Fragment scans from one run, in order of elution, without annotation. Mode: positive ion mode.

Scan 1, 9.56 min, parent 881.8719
Mass  int
269.2906  2
283.3191  9
284.3198  3
303.1949  2
311.3496  7
312.3554  4
312.9543  1
313.3560  3
340.3853  1
375.2765  2
415.4221  1
597.1725  1
601.9297  1
623.7643  1
648.7430  1
657.5671  1
814.0651  1
842.7618  1
844.1368  1
862.1108  1
869.4355  1
877.9203  3
877.9831  2
878.0928  1
878.9212  4
879.6409  2
880.2568  1
881.8741  100

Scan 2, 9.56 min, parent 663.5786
Mass  int
115.1264  4
117.0900  4
147.1432  5
233.0831  6
251.0962  14
307.1788  6
327.1412  49
328.1448  10
383.1764  4
383.2132  35
384.2197  10
385.2216  4
439.2248  5
439.2863  87
440.2863  24
441.2978  9
442.2914  3
494.2082  3
495.3585  75
496.3595  17
497.3639  6
551.4351  37
552.4369  12
607.5081  100
608.5090  35
609.5190  5
610.5201  4
663.5796  92

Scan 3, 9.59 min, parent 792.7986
Mass  int
85.1157  4
89.0736  4
109.1215  3
132.1185  5
227.2422  100
228.2457  9
229.2492  4
235.2893  5
255.2778  61
256.2808  12
257.2876  4
265.1604  4
283.3154  71
284.3163  18
311.3513  88
312.0644  5
312.3689  4
355.3865  5
387.3747  4
450.4375  6
513.4249  5
541.4672  7
597.5522  12
639.7243  9
706.0786  6
783.6163  5
784.6639  3
792.8041  85

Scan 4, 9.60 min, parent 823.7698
Mass  int
118.1177  2
161.0936  2
172.1969  3
227.2411  6
255.2800  8
256.2837  3
273.2353  2
283.3120  5
284.3177  3
310.1247  2
311.3526  9
415.4163  2
465.8100  1
595.5321  3
596.5242  1
647.6725  1
675.8643  1
763.7560  2
803.6778  1
819.5544  1
819.8088  2
820.8313  27
820.9632  1
821.7249  1
821.8377  20
823.7697  100

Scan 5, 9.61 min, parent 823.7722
Mass  int
131.1109  2
178.1410  2
207.1783  2
255.2968  2
282.0227  2
283.1990  1
283.3071  2
284.3052  2
284.3493  1
309.3389  1
311.3612  3
312.3542  2
474.5482  1
544.4557  2
613.5084  2
765.9897  2
776.7798  1
804.5042  1
808.9857  1
809.0820  2
810.3960  2
816.5830  1
819.7910  1
819.8437  4
820.6002  1
820.8163  18
821.8424  8
823.7679  100

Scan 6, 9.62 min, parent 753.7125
Mass  int
133.1141  1
135.1138  1
164.1328  1
187.1821  1
199.1820  1
255.2552  1
261.1518  1
284.3123  2
285.2970  1
309.2542  1
324.3136  1
436.2433  1
457.3734  2
663.1069  1
675.5564  1
694.6782  1
695.6868  1
709.4992  2
749.7486  1
750.6861  1
750.7720  3
750.8208  1
751.6145  3
751.7325  1
753.7125  100

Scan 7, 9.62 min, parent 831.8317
Mass  int
283.3115  100
284.3156  21
311.3469  82
312.3478  14

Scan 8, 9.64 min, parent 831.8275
Mass  int
283.3086  87
284.3143  14
311.3450  100
312.3495  19
313.3546  4

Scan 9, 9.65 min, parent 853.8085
Mass  int
283.3075  2
284.3138  1
311.3458  2
312.3474  1
849.8555  1
853.8099  100

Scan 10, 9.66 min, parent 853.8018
Mass  int
283.3093  1
284.3102  1
311.3429  2
312.3463  1
313.3589  1
597.5224  1
849.8455  1
850.8599  1
853.8034  100

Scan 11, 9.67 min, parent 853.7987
Mass  int
283.2990  1
284.3078  1
309.3249  1
311.3428  3
312.3378  1
849.8494  1
850.8365  1
853.7988  100

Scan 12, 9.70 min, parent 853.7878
Mass  int
283.3065  1
284.2979  1
311.3317  1
570.4715  1
598.5145  1
849.8320  2
850.7775  1
850.8355  1
853.7877  100

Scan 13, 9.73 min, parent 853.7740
Mass  int
115.1244  1
121.1161  1
156.1195  1
240.1623  1
283.3049  1
287.9539  1
311.3143  1
576.5206  1
613.4833  1
672.6426  1
762.5632  1
764.6501  1
824.9131  1
837.0143  1
842.7094  1
842.7545  1
849.7426  2
849.8305  2
850.5708  1
850.6500  1
850.7085  1
850.8279  1
851.6354  1
852.1647  1
853.7709  100

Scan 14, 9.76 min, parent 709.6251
Mass  int
90.9879  1
147.1289  1
199.1723  1
200.1295  2
233.8137  1
255.2542  1
256.2572  1
268.2805  1
309.3196  1
428.3347  1
622.1511  2
664.4987  1
674.0821  1
675.1824  1
690.6142  2
696.9374  1
697.5233  1
701.2165  1
706.6000  1
707.5873  1
707.9368  1
709.6274  100

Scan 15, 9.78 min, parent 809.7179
Mass  int
174.1537  1
195.0164  1
311.3214  1
312.3177  1
432.3322  1
612.1075  1
805.7885  1
807.6158  1
807.7133  1
809.7164  100

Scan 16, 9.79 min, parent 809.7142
Mass  int
117.0885  1
180.1564  1
227.2180  1
269.2702  1
283.2865  1
311.3134  1
554.4497  1
688.3354  1
740.1501  1
804.0135  1
805.5914  1
805.7270  1
807.5961  1
809.7136  100

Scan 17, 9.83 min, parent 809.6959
Mass  int
283.2744  2
284.2949  1
312.3227  1
313.3102  1
553.4376  1
806.7822  1
807.5865  1
807.7437  1
809.6957  100

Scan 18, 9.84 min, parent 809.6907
Mass  int
283.2740  2
284.2830  1
309.3005  1
312.3222  1
444.4080  1
809.6913  100

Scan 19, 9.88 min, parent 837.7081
Mass  int
117.0958  1
163.1042  1
173.1260  1
218.1707  1
219.9570  1
297.0101  1
311.3040  1
312.3119  4
317.2887  1
371.3421  1
476.4698  1
485.6685  1
539.3586  1
553.4183  1
554.4309  1
692.0084  1
707.4053  1
723.6815  1
733.5582  1
796.0394  1
832.0873  1
832.6148  1
833.6782  1
833.7556  3
834.6552  1
835.6050  2
835.6965  2
837.7098  100

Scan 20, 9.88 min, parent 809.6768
Mass  int
254.1356  1
264.2790  1
283.2703  4
311.3008  2
312.3100  2
313.3157  1
526.3895  1
527.3904  1
553.4253  1
639.3798  1
746.6326  1
805.4150  1
805.5533  1
807.8054  1
809.6740  100

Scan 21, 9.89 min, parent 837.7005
Mass  int
142.9066  1
238.2559  1
285.1962  1
311.3071  3
312.3029  2
541.7492  1
553.4356  1
795.8390  1
816.4231  1
818.5511  1
833.7434  1
834.7601  1
835.5596  1
835.6670  1
835.9641  1
837.7040  100

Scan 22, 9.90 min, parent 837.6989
Mass  int
240.1368  1
283.2679  1
284.2845  1
311.3006  2
312.2607  1
312.3094  1
337.6633  3
378.6567  1
427.7961  1
470.3180  1
483.0744  1
519.3389  1
715.1497  1
802.5901  1
833.6119  1
833.7524  1
834.7606  1
834.9639  1
835.1648  1
835.5894  1
835.6833  2
837.7016  100

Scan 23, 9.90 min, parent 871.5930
Mass  int
389.1823  3
403.2012  4
405.2195  5
431.1987  8
433.2473  8
434.2552  3
445.2182  10
446.2183  11
447.2276  7
459.2294  20
460.2362  20
461.2461  20
462.2453  5
473.2498  4
491.2481  4
505.2308  8
506.2364  6
519.2563  4
533.2681  80
534.2708  25
535.2759  6
575.2786  3
592.2831  52
593.2886  95
594.2904  38
595.2968  9
869.7029  5
871.5967  100

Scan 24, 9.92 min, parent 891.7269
Mass  int
255.2349  11
283.2683  100
284.2722  21
311.2986  9

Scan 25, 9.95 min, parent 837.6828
Mass  int
311.2970  1
312.3038  1
833.7304  1
834.7343  1
835.6740  1
837.6841  100

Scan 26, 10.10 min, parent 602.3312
Mass  int
81.0717  5
86.0590  6
109.0310  5
142.0250  12
165.0932  6
171.0163  8
184.8892  5
207.0127  6
213.0059  5
222.1231  6
225.0125  5
232.0303  5
243.0347  9
264.8372  5
268.0612  8
283.2653  9
286.0142  10
286.0701  100
287.0782  8
311.2887  5
498.7646  6
556.7610  8
583.5656  7
584.3268  11
584.3949  5
585.3311  5
598.5234  7
602.3301  11

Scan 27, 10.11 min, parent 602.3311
Mass  int
89.0610  7
90.9770  17
98.0671  7
98.9839  6
99.0434  5
127.0652  10
127.1149  5
165.0922  6
166.0229  6
171.0088  6
207.0020  6
225.0183  7
243.0259  9
258.8980  5
264.9336  8
268.0518  6
269.0608  5
270.8379  5
286.0724  100
288.9377  6
294.8172  10
302.8596  7
314.8575  8
327.2274  5
375.2027  9
445.8958  5
477.0741  5
602.3384  6

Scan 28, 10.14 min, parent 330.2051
Mass  int
107.0627  7
124.0871  100
138.1001  8
148.0875  21
159.0580  7
165.1122  45
166.1191  21
199.1748  7
202.8984  4
204.8827  5
207.0978  15
207.1250  94
208.1277  18
216.1628  10
220.8816  6
220.9087  7
221.8779  7
230.1319  7
236.8624  7
244.1216  6
259.0902  7
279.1280  9
308.9007  4
326.9074  6

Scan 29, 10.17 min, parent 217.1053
Mass  int
134.0730  9
199.0839  10
211.9157  12
217.1044  100

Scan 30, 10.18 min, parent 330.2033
Mass  int
107.0632  15
116.9923  9
123.1156  8
124.0869  50
157.0628  8
163.0193  12
165.1139  32
166.1059  11
171.9733  8
172.9008  8
178.1117  8
192.8788  8
196.0606  8
207.0212  7
207.1233  100
208.1340  7
214.1356  6
221.8889  6
230.1412  11
231.1529  11
233.1338  9
265.8922  12
271.1734  11
272.1270  11
272.1483  13
282.8573  9
289.2910  9
307.9130  8

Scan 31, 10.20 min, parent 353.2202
Mass  int
102.0898  12
116.9728  12
122.0900  18
124.0888  35
125.9867  12
133.9696  16
137.9651  8
147.9803  10
148.0886  59
158.9832  13
172.0897  11
175.9965  13
179.9819  9
191.0202  11
198.8830  10
204.8914  10
230.1420  100
231.1412  11
263.8974  9
280.8545  13
294.1776  9
306.1172  9
310.3824  10
324.8373  8
332.8771  11
343.2131  12
344.7392  16
351.2422  10

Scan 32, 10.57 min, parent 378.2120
Mass  int
132.9958  11
146.9871  14
171.8675  10
173.9985  10
180.8872  18
194.0291  11
196.0198  11
220.0201  12
227.0589  10
241.8622  14
255.0821  13
270.0919  16
274.9114  13
287.8343  10
300.3288  11
308.3404  12
314.7832  12
315.1786  15
322.8456  10
331.1329  11
335.1640  34
336.1646  12
347.6980  10
348.3093  12
353.1750  22
355.1949  100
356.1880  10
371.2693  10

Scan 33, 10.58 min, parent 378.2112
Mass  int
112.0764  19
128.9620  31
129.9668  17
144.9979  29
158.8158  19
163.0231  21
178.0266  18
184.0193  19
224.0511  17
224.8765  17
225.0579  19
247.0633  18
252.0901  18
253.8817  20
264.9861  17
293.0872  17
305.0889  18
308.9211  21
309.7543  28
314.8647  27
330.8208  18
335.1647  82
337.1732  19
342.8251  20
353.1719  27
355.1913  100
358.2245  17
373.8479  22

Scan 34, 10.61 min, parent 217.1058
Mass  int
81.0449  16
89.9630  9
128.9469  21
130.9760  11
131.9499  18
144.9812  14
145.9704  11
147.9841  13
151.9028  10
152.1809  6
165.0404  19
168.9602  7
180.8851  9
192.9660  13
213.0435  17
217.1032  100

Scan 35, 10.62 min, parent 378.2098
Mass  int
82.0772  13
125.9784  11
134.9954  24
138.9846  9
140.9998  15
155.0469  9
162.9656  10
176.9844  10
209.0320  11
279.0882  13
287.7662  10
299.6738  11
303.8760  14
315.3341  10
319.1964  10
319.3307  12
333.1577  17
333.8165  13
334.1534  10
335.1669  54
337.1779  14
344.8197  13
352.1595  11
353.1815  19
355.1893  100
356.2008  19
358.1610  9
378.2110  15

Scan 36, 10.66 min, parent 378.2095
Mass  int
138.9817  35
164.9996  23
201.0383  17
205.0684  22
219.8772  22
232.8686  15
251.0805  17
253.8766  18
266.0604  16
273.8497  15
298.8109  19
328.3094  16
330.8621  16
333.1429  26
333.1847  17
335.1665  55
336.1651  16
337.1740  50
340.8396  18
351.1834  37
352.1399  16
353.1888  28
353.8347  16
355.1913  100
356.1901  67
357.9206  16
373.1249  20
374.9368  16

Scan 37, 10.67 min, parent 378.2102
Mass  int
141.0006  16
159.9779  12
164.9998  19
168.9296  11
174.0152  12
201.1320  11
219.8717  27
223.8569  13
226.8938  14
227.2053  20
233.8364  12
257.8757  12
280.0941  15
291.1283  15
292.8085  13
303.8357  12
314.1649  12
332.1678  12
333.1785  14
335.1718  21
336.1751  33
338.1955  13
348.3795  12
355.1378  14
355.1936  100
356.1968  38
357.2065  16
364.3368  15

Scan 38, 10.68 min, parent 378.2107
Mass  int
125.0124  8
149.0036  8
162.0054  8
166.0049  8
172.9913  7
178.9794  13
203.8656  7
209.0252  8
227.2010  13
253.8785  10
254.9305  8
291.1279  8
320.8407  9
332.8218  8
333.1465  16
334.1647  15
335.1689  22
337.1819  8
338.1828  9
345.3334  9
347.8688  8
352.0750  7
352.1759  9
353.1694  15
354.8180  9
355.1919  100
356.1917  18
365.8657  8

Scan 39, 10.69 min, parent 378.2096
Mass  int
84.0829  14
138.9817  11
139.9898  22
146.0019  17
165.0041  20
168.0890  12
201.0182  16
203.0589  12
206.0447  12
210.0342  13
227.1985  31
230.0786  12
235.0504  14
251.1742  12
258.8796  14
269.0236  16
278.8369  12
296.1404  12
303.8511  12
325.8162  14
327.3261  12
333.1656  18
335.1675  27
353.1781  23
355.1933  100
356.1958  38
357.8288  15
360.8567  16

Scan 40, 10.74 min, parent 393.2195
Mass  int
89.0637  14
97.9734  12
150.0345  17
165.0355  14
166.9831  14
181.9259  12
227.0470  12
252.0871  14
259.7874  12
270.7984  11
281.1122  14
308.8240  11
318.8886  17
319.3179  12
323.1515  17
323.8322  12
327.1611  22
329.1786  92
334.1684  16
336.1796  31
347.1905  100
348.2034  14
348.3230  12
349.1890  13
352.2002  14
364.9002  14
365.2012  42
368.2178  15

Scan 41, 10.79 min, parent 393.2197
Mass  int
89.0598  18
134.9747  27
140.0089  19
149.0236  42
152.9610  18
160.9886  23
167.0335  28
179.0544  36
188.0239  20
200.0386  26
211.0502  25
257.0826  23
271.1042  22
308.1645  30
308.3694  23
323.8499  18
325.0888  22
327.1705  38
329.1738  39
334.1676  28
338.8356  19
346.7892  25
347.1909  100
348.1917  72
352.1821  23
355.1862  28
365.1903  20
366.1955  21

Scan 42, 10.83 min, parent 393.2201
Mass  int
116.9448  10
149.0253  28
150.9868  10
158.9761  13
167.0360  13
169.0205  11
169.9161  11
207.0873  11
245.0245  12
256.0764  10
259.0847  10
274.8970  10
313.1046  10
327.1764  12
328.7772  12
329.1775  16
335.1804  12
336.8391  10
339.7685  10
347.1891  100
348.1870  23
354.1873  16
355.1863  10
359.3639  13
365.1943  39
365.3190  11
365.8121  10
379.8002  10

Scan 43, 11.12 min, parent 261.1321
Mass  int
144.9593  7
159.0814  9
198.8970  12
201.8515  4
208.9108  10
214.9371  9
219.1112  8
237.0486  6
237.9518  6
244.0755  6
259.1165  5
259.2210  4
261.1313  100

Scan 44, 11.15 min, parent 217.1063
Mass  int
97.0994  10
102.9486  13
113.9653  12
134.9310  10
149.9639  7
154.9912  9
158.9931  5
165.9826  8
173.0040  7
174.9853  8
179.1130  9
180.9379  9
183.0270  6
193.9861  8
194.9320  8
217.1076  100

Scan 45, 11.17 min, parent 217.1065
Mass  int
88.9497  5
95.0859  13
117.9704  7
131.9757  13
132.9516  12
134.9189  7
142.9772  9
151.9389  5
156.0700  9
168.9251  8
174.9565  6
184.2020  10
188.9785  9
195.0178  11
215.0900  5
217.1052  100

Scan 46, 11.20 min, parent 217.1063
Mass  int
85.0115  14
92.9013  8
119.9598  17
135.9341  12
140.9864  9
143.9699  11
148.9763  14
149.9620  11
151.0105  13
154.9647  12
175.9736  9
187.9246  9
191.9398  6
192.0648  10
196.8913  4
203.1586  14
209.8864  10
210.0157  9
217.1035  100

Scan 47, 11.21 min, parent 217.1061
Mass  int
90.9402  15
95.0843  5
113.9629  14
114.9705  8
117.9696  11
134.9712  15
144.9940  10
151.9361  13
154.9688  8
154.9911  27
155.9746  13
156.1782  15
157.9702  7
170.9768  7
173.0873  14
174.9551  11
176.9660  21
184.9572  9
194.9832  13
217.1040  100

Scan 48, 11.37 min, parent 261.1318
Mass  int
161.1380  18
165.0910  16
173.0899  6
213.9839  17
259.1133  15
261.1284  100

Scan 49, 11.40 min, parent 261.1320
Mass  int
89.0568  6
91.0667  3
107.0864  5
111.0442  8
111.0723  4
163.9787  6
166.9874  7
179.1404  5
184.9540  6
231.9860  5
235.0631  6
259.1144  6
261.1320  100

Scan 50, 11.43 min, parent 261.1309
Mass  int
88.0747  12
166.9769  2
170.9673  9
197.1561  7
199.1713  9
206.1480  8
224.1611  8
259.1159  4
261.1323  100

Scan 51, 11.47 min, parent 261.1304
Mass  int
113.0598  5
125.0958  3
129.0526  7
146.0791  4
147.9578  4
148.9758  5
167.8670  4
175.0941  4
190.8740  4
199.1139  4
213.8891  5
244.1626  3
258.9264  4
259.1101  4
261.1275  100

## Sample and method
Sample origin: Homo sapiens
Acquired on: maXis
Treatment: diet with fewer than 10 types of plants
Method: maXis QTOF LC-MS
Data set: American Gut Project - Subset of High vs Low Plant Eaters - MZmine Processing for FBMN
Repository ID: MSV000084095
